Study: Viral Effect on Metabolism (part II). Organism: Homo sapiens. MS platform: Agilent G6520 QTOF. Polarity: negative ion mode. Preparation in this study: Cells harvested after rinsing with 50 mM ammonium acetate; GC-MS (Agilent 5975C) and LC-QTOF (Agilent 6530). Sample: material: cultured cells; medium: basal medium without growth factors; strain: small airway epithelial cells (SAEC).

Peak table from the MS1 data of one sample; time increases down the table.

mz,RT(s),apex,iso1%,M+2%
261.060,725,1.2e3,-,-
635.357,725,8.8e2,-,-
311.168,726,1.6e3,-,-
305.025,726,1.5e3,-,-
269.248,726,1.3e3,-,-
908.052,726,1.3e3,-,-
429.012,726,8.3e2,-,-
457.286,726,8.2e2,-,-
599.376,728,1.0e3,-,-
583.349,728,7.7e2,-,-
155.946,728,7.7e2,-,-
603.347,728,7.5e2,-,-
609.353,729,1.1e3,-,-
471.268,729,1.1e3,-,-
939.999,729,8.2e2,-,-
257.045,730,1.2e3,-,-
132.996,731,1.1e3,-,-
347.012,731,8.6e2,-,-
418.251,732,1.1e3,-,-
253.067,732,1.1e3,-,-
316.063,732,8.6e2,-,-
540.311,732,8.4e2,-,-
347.085,732,8.2e2,-,-
388.814,732,7.9e2,-,-
339.032,733,1.3e3,-,-
289.073,733,9.1e2,-,-
599.381,734,1.2e3,-,-
156.988,734,8.4e2,-,-
275.104,735,1.3e3,-,-
334.147,735,8.2e2,-,-
211.065,735,8.1e2,-,-
503.270,735,7.7e2,-,-
317.095,735,7.7e2,-,-
472.254,736,1.2e3,-,-
448.267,736,1.2e3,-,-
248.048,736,1.1e3,-,-
391.244,736,9.2e2,-,-
225.079,736,9.1e2,-,-
529.284,736,8.2e2,-,-
603.349,737,8.8e2,-,-
